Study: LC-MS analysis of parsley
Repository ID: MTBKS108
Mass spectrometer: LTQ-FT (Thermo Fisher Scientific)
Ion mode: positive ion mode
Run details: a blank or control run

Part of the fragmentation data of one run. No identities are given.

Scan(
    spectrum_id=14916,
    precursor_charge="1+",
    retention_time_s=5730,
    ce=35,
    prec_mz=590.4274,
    peaks=[(174.996,2),(177.106,1),(193.149,3),(199.090,2),(200.768,1),(204.883,2),(235.233,1),(266.895,2),(291.360,7),(293.231,2),(335.076,3),(348.220,2),(349.280,2),(354.045,1),(378.438,3),(379.244,3),(403.223,2),(409.447,2),(417.162,2),(423.101,2),(442.253,1),(447.148,7),(460.101,3),(485.314,2),(495.099,3),(502.522,4),(528.568,4),(529.357,4),(530.360,5),(531.612,3),(532.568,2),(536.995,3),(555.214,5),(571.519,3),(572.714,23),(573.336,100)]
)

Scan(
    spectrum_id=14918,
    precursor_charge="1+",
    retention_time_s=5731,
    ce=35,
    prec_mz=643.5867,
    peaks=[(195.150,13),(221.119,12),(248.164,11),(253.287,25),(291.192,11),(293.032,20),(297.275,16),(327.150,14),(353.057,14),(371.103,11),(379.204,13),(423.338,13),(428.854,11),(433.700,32),(458.542,13),(464.942,17),(481.467,13),(495.233,28),(497.264,17),(513.161,33),(531.445,17),(541.345,13),(551.499,20),(560.579,12),(569.659,11),(576.153,10),(583.456,38),(584.966,20),(585.658,28),(586.356,13),(594.131,11),(597.438,18),(599.239,30),(607.394,19),(608.231,25),(625.402,100)]
)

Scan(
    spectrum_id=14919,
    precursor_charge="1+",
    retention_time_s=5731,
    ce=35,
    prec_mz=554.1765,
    peaks=[(208.916,13),(279.348,17),(281.183,8),(296.953,11),(307.146,26),(323.037,8),(337.308,10),(339.268,10),(351.349,14),(353.336,14),(367.384,11),(370.923,28),(380.325,13),(381.206,25),(423.309,15),(424.486,18),(425.302,9),(430.880,8),(433.502,14),(445.273,8),(450.987,22),(452.068,9),(475.471,17),(476.379,10),(479.271,17),(480.271,9),(490.905,13),(493.211,69),(494.014,8),(495.402,28),(513.280,11),(519.137,21),(522.972,11),(535.352,100),(536.238,25),(537.069,44)]
)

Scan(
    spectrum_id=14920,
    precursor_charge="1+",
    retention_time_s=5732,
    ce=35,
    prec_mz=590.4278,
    peaks=[(176.964,1),(196.999,1),(201.060,1),(208.952,1),(235.249,1),(255.147,1),(275.205,1),(291.265,9),(323.333,1),(337.026,1),(367.232,2),(423.205,1),(447.246,2),(467.289,1),(479.522,2),(485.317,3),(486.530,2),(494.462,1),(502.542,2),(516.366,2),(528.522,1),(529.569,2),(531.211,1),(532.536,2),(546.666,1),(548.806,2),(554.402,4),(555.207,3),(559.034,2),(572.625,22),(573.269,100)]
)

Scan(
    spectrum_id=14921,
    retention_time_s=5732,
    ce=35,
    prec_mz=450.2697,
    peaks=[(132.951,16),(165.078,16),(166.038,25),(213.189,15),(220.947,18),(222.928,10),(241.103,22),(248.123,42),(267.291,74),(272.031,19),(292.055,19),(307.118,16),(319.005,15),(320.221,30),(322.005,24),(322.740,14),(323.876,18),(333.368,24),(335.368,21),(349.393,35),(365.341,27),(368.202,56),(387.358,22),(390.208,11),(391.736,100),(392.669,45),(396.740,25),(397.382,17),(406.138,45),(408.451,41),(415.052,29),(419.330,17),(420.502,12),(422.334,16),(431.729,41),(433.339,15)]
)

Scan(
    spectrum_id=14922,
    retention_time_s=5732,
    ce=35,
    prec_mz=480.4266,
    peaks=[(172.104,7),(219.920,8),(231.109,17),(241.274,8),(246.810,7),(276.186,7),(293.217,15),(293.951,8),(301.254,15),(307.180,12),(309.249,6),(319.061,8),(334.156,6),(336.351,22),(348.312,9),(350.066,12),(356.077,8),(364.283,16),(367.119,10),(377.281,9),(378.289,12),(379.198,14),(388.777,10),(392.305,33),(413.192,10),(419.084,26),(419.713,8),(420.387,16),(421.292,31),(422.399,33),(423.245,24),(434.453,29),(444.161,25),(448.723,11),(452.421,8),(462.483,100)]
)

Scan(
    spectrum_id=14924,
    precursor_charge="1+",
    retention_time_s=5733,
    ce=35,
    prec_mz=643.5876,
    peaks=[(204.977,23),(231.015,23),(250.862,18),(265.320,33),(267.038,26),(281.177,47),(282.139,39),(293.322,28),(295.176,19),(327.325,35),(351.129,78),(371.112,25),(377.173,19),(424.972,26),(427.505,27),(435.282,18),(471.370,40),(497.167,51),(513.459,19),(514.227,40),(539.219,39),(543.406,22),(555.375,31),(562.987,21),(569.241,73),(581.215,27),(583.201,100),(585.395,26),(592.153,20),(597.662,37),(601.280,25),(609.389,29),(611.613,26),(624.460,65),(625.444,64),(626.426,60)]
)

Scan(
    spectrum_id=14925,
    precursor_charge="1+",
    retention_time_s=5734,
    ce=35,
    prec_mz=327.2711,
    peaks=[(94.989,1),(96.878,1),(111.076,2),(115.953,1),(129.114,2),(141.062,2),(141.950,1),(143.062,1),(144.057,2),(155.046,3),(170.162,1),(172.168,1),(213.219,2),(214.125,6),(228.198,4),(233.988,1),(254.203,2),(268.270,1),(297.016,5),(300.253,4),(310.232,100),(311.186,4)]
)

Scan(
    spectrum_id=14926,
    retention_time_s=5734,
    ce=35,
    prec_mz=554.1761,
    peaks=[(227.255,10),(255.214,14),(263.234,21),(295.089,10),(304.957,13),(309.320,14),(321.382,18),(323.366,22),(339.288,15),(340.933,12),(360.390,13),(379.218,27),(381.180,16),(395.274,10),(405.226,21),(406.246,11),(421.417,14),(423.261,10),(438.148,10),(441.044,10),(447.396,15),(463.506,16),(465.374,32),(474.674,11),(475.372,11),(479.344,14),(480.218,20),(493.159,33),(494.208,12),(495.384,55),(504.303,13),(505.217,12),(517.311,18),(518.701,29),(535.281,100),(536.488,71)]
)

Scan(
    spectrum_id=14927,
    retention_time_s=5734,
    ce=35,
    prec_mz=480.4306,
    peaks=[(153.106,6),(166.996,7),(178.948,6),(181.160,5),(192.114,6),(195.197,9),(267.057,7),(288.126,5),(291.168,10),(297.253,9),(308.737,9),(315.314,10),(321.223,17),(322.245,8),(338.682,7),(343.038,7),(350.294,13),(353.381,15),(364.810,7),(379.321,7),(384.971,17),(392.833,12),(405.130,11),(406.142,16),(419.344,6),(420.333,29),(421.000,7),(422.322,13),(423.356,23),(434.414,13),(435.299,10),(436.336,10),(449.469,6),(462.352,100),(463.208,25),(471.208,9)]
)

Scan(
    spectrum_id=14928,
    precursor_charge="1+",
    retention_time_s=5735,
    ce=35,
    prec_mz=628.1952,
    peaks=[(255.298,21),(267.148,18),(281.225,55),(310.885,33),(321.333,36),(323.229,18),(327.351,24),(328.986,41),(339.351,20),(341.008,26),(381.266,21),(426.939,22),(437.516,23),(439.373,46),(454.032,19),(456.390,18),(468.402,21),(470.264,17),(496.331,20),(515.396,44),(532.313,20),(539.203,26),(544.210,17),(551.637,20),(553.306,24),(561.625,19),(567.324,26),(568.259,41),(575.183,19),(582.401,17),(584.155,43),(593.012,68),(596.530,25),(609.253,68),(609.962,21),(610.813,100)]
)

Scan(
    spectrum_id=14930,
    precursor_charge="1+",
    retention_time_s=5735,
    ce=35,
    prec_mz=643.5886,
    peaks=[(184.234,9),(227.220,14),(237.060,9),(265.068,14),(266.258,12),(288.702,14),(293.307,12),(295.141,19),(323.083,13),(329.295,23),(341.390,21),(342.951,17),(353.267,9),(355.107,10),(367.315,11),(383.148,12),(395.147,9),(397.184,22),(399.322,16),(408.348,11),(415.509,10),(425.136,9),(429.438,22),(442.883,13),(455.293,11),(511.534,25),(513.003,25),(531.512,12),(539.641,13),(576.482,16),(580.520,11),(581.556,12),(583.578,20),(585.465,20),(599.068,10),(625.430,100)]
)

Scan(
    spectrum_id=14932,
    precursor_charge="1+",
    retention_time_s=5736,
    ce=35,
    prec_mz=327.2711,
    peaks=[(95.029,1),(98.116,1),(108.920,2),(111.056,2),(116.148,1),(123.144,1),(128.875,3),(130.059,2),(138.058,1),(142.906,1),(143.957,1),(156.196,3),(157.109,2),(157.963,1),(170.193,1),(174.122,1),(184.004,2),(213.214,1),(214.124,4),(227.075,2),(228.131,6),(248.998,2),(250.169,7),(254.232,1),(282.258,4),(292.340,5),(297.039,6),(310.245,100),(311.230,4)]
)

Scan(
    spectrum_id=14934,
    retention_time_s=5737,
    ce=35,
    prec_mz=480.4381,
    peaks=[(179.230,11),(193.067,11),(217.226,9),(225.218,8),(239.196,9),(243.285,11),(263.156,11),(268.129,11),(280.170,7),(293.328,9),(306.038,11),(307.226,9),(308.202,10),(310.223,9),(322.167,16),(342.406,7),(348.085,9),(362.360,10),(363.330,9),(364.313,11),(366.079,14),(375.370,7),(376.129,22),(392.362,6),(393.402,22),(418.349,10),(419.434,7),(420.283,62),(421.287,8),(422.227,17),(423.340,6),(434.259,11),(435.206,6),(438.300,15),(462.289,100),(463.437,21)]
)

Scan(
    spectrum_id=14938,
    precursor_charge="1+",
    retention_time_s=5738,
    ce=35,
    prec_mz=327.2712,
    peaks=[(98.125,1),(108.968,2),(111.101,3),(129.034,2),(129.983,1),(132.061,2),(141.039,1),(143.017,3),(144.903,2),(155.145,2),(170.129,1),(184.213,1),(186.149,1),(199.247,1),(212.154,2),(212.930,2),(214.072,5),(228.169,7),(240.199,1),(253.741,1),(268.137,1),(282.243,5),(292.358,8),(293.316,1),(297.098,5),(310.134,100),(310.995,4)]
)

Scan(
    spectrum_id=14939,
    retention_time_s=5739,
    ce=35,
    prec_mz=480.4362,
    peaks=[(163.076,11),(169.065,20),(179.049,8),(193.037,11),(201.164,12),(222.801,8),(233.140,8),(245.186,13),(273.171,12),(277.172,8),(278.117,12),(308.202,9),(311.222,18),(320.142,7),(325.311,8),(333.031,14),(336.994,11),(342.313,17),(350.080,8),(364.136,10),(381.062,7),(392.355,10),(393.299,22),(404.070,8),(406.361,10),(420.257,49),(422.183,11),(423.303,10),(425.424,13),(434.416,18),(435.095,12),(439.933,7),(444.410,9),(445.339,16),(462.405,100),(463.347,35)]
)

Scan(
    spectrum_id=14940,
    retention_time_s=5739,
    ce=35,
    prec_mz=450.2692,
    peaks=[(139.168,12),(253.262,10),(257.181,17),(261.008,9),(262.176,8),(266.995,26),(276.269,23),(278.299,17),(279.205,9),(291.346,11),(291.977,15),(301.710,9),(305.011,8),(310.218,13),(333.103,12),(334.839,44),(345.033,17),(346.134,27),(350.232,8),(351.222,18),(355.934,20),(362.406,17),(391.371,60),(392.207,29),(394.358,39),(395.226,11),(400.881,35),(404.228,15),(405.340,12),(406.499,38),(414.328,28),(422.107,45),(432.140,100),(433.203,26),(434.838,17),(441.264,29)]
)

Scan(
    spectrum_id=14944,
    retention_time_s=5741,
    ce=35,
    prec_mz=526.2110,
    peaks=[(209.035,11),(221.261,11),(235.184,22),(255.152,11),(268.049,11),(306.933,10),(327.258,14),(351.213,12),(353.320,16),(356.312,23),(365.037,9),(367.235,13),(375.360,10),(377.934,26),(389.145,23),(390.380,14),(395.455,16),(426.441,12),(437.371,18),(438.417,14),(458.857,16),(462.661,12),(465.374,35),(466.408,18),(467.673,30),(468.404,19),(477.100,23),(479.753,11),(482.459,18),(489.436,12),(491.266,10),(497.409,14),(507.333,100),(508.341,82),(509.186,40),(511.171,15)]
)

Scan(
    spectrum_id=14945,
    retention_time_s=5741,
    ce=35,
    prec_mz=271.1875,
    peaks=[(99.084,1),(113.021,2),(114.868,6),(118.944,3),(121.051,1),(138.923,5),(143.057,2),(147.079,2),(149.053,2),(151.131,6),(157.070,6),(161.150,3),(171.060,2),(172.143,2),(179.986,2),(188.190,2),(197.231,6),(200.916,5),(211.267,3),(213.109,10),(217.178,2),(227.028,3),(228.986,6),(230.094,1),(234.116,4),(235.267,13),(242.832,6),(253.086,100),(253.948,2),(261.007,5)]
)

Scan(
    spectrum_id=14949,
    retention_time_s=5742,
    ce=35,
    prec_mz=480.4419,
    peaks=[(178.141,5),(179.078,7),(195.109,5),(203.030,7),(207.992,7),(216.994,8),(234.113,5),(239.189,9),(260.155,5),(262.112,7),(263.120,7),(278.286,7),(279.994,7),(284.970,5),(295.202,6),(306.061,6),(307.059,15),(343.271,4),(350.431,9),(371.341,11),(373.076,6),(374.931,5),(378.378,11),(380.024,7),(391.784,20),(393.204,11),(403.368,5),(418.038,8),(420.413,19),(422.158,18),(423.193,18),(436.359,12),(445.069,4),(448.658,5),(462.421,100),(463.256,15)]
)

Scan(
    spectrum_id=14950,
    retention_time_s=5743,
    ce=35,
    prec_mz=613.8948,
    peaks=[(251.183,11),(293.086,14),(307.324,13),(313.008,14),(348.220,11),(349.252,15),(353.797,10),(355.425,11),(365.146,33),(367.266,32),(373.001,18),(383.187,11),(401.381,15),(417.768,16),(435.465,16),(438.484,12),(445.214,20),(454.157,10),(469.568,10),(476.663,14),(481.198,14),(483.250,17),(487.441,10),(511.476,19),(539.404,27),(540.315,11),(553.432,52),(554.429,16),(556.578,20),(564.244,15),(567.463,25),(577.664,30),(578.316,11),(582.576,16),(595.517,100),(596.235,41)]
)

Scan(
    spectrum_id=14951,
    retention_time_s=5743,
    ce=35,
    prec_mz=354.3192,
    peaks=[(128.888,3),(200.207,1),(210.069,1),(229.022,2),(256.161,1),(261.238,1),(266.149,1),(295.212,4),(310.350,2),(313.252,95),(331.097,32),(336.257,100),(337.200,4)]
)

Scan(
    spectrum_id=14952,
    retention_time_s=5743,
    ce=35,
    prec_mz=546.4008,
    peaks=[(221.190,1),(237.192,1),(255.202,2),(291.308,2),(315.078,1),(317.219,4),(335.152,4),(337.233,2),(340.407,2),(399.226,1),(403.096,6),(405.154,1),(412.227,1),(418.258,1),(437.058,3),(445.939,1),(454.263,1),(482.377,1),(483.284,2),(487.137,2),(490.528,1),(496.825,1),(500.683,3),(501.556,2),(510.964,6),(514.573,1),(528.211,12),(529.268,100)]
)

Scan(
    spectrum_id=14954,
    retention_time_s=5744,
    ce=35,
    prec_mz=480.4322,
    peaks=[(144.938,8),(220.275,5),(229.101,4),(238.819,6),(277.214,6),(279.284,10),(291.277,6),(311.293,10),(319.116,4),(322.153,16),(333.714,7),(336.990,7),(338.010,5),(339.153,7),(341.350,5),(348.097,5),(350.122,21),(379.172,6),(382.279,8),(392.384,5),(393.248,21),(400.450,5),(406.376,6),(409.283,12),(416.300,5),(419.373,6),(420.319,10),(423.150,36),(435.156,5),(437.224,7),(444.542,4),(448.986,7),(452.722,4),(462.335,100),(463.386,19),(465.206,4)]
)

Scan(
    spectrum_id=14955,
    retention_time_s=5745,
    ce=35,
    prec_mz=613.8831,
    peaks=[(177.061,12),(236.026,9),(249.046,11),(293.312,8),(295.319,16),(309.155,25),(311.376,8),(319.224,8),(340.119,8),(341.351,8),(363.671,14),(367.200,8),(382.342,8),(407.279,20),(411.228,12),(425.237,16),(427.343,11),(441.377,8),(463.162,8),(465.354,15),(481.228,15),(483.226,8),(495.585,8),(523.169,10),(525.360,10),(539.382,14),(551.674,7),(553.390,40),(555.402,22),(556.304,8),(563.820,12),(569.369,8),(581.497,13),(585.103,10),(595.378,100),(596.242,23)]
)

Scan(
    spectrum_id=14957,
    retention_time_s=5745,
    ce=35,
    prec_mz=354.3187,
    peaks=[(128.896,1),(169.163,1),(213.109,1),(280.146,2),(292.135,1),(295.103,5),(313.232,100),(318.362,2),(331.131,33),(336.266,85),(337.238,4)]
)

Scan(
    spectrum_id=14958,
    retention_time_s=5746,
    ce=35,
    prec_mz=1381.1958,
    peaks=[(901.482,26),(1080.806,20),(1120.394,100)]
)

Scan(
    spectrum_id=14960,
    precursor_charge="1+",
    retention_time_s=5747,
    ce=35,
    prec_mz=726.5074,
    peaks=[(263.311,10),(266.859,5),(276.211,5),(332.347,9),(370.333,6),(375.227,4),(383.447,5),(406.309,6),(421.998,11),(431.855,6),(476.237,5),(480.466,14),(493.280,7),(498.872,6),(503.202,10),(535.025,5),(537.561,8),(542.485,10),(577.720,6),(583.551,6),(597.611,100),(609.019,6),(612.382,8),(613.638,5),(638.598,4),(643.747,6),(647.641,10),(652.317,9),(663.083,7),(666.455,18),(680.252,19),(690.301,18),(691.053,7),(693.072,6),(708.397,54),(709.282,27)]
)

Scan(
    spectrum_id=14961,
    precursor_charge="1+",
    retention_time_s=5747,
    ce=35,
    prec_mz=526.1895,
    peaks=[(161.178,13),(209.014,13),(235.228,27),(236.963,22),(256.035,19),(267.141,18),(293.120,15),(307.371,14),(325.360,12),(340.216,13),(351.195,68),(353.295,14),(365.391,15),(381.276,18),(389.261,13),(391.098,14),(393.406,18),(396.411,19),(406.305,18),(407.478,23),(410.417,18),(419.237,14),(423.398,11),(441.405,23),(449.213,19),(451.392,13),(452.174,29),(454.525,28),(466.770,37),(468.501,21),(479.475,11),(480.166,12),(481.463,21),(493.239,30),(507.463,100),(508.701,55)]
)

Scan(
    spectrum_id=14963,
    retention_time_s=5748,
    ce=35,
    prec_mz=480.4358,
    peaks=[(180.150,15),(195.024,12),(233.922,13),(237.097,9),(248.044,17),(249.048,10),(251.165,11),(253.079,12),(306.342,12),(332.194,14),(337.142,42),(338.329,11),(354.060,10),(362.828,21),(368.358,13),(377.393,17),(378.181,17),(392.446,21),(393.315,26),(405.268,9),(406.471,18),(407.860,13),(416.303,24),(417.415,12),(418.316,39),(420.400,63),(422.117,20),(423.185,36),(425.066,9),(433.255,9),(434.727,25),(437.258,19),(444.379,26),(445.299,37),(462.428,100),(463.259,35)]
)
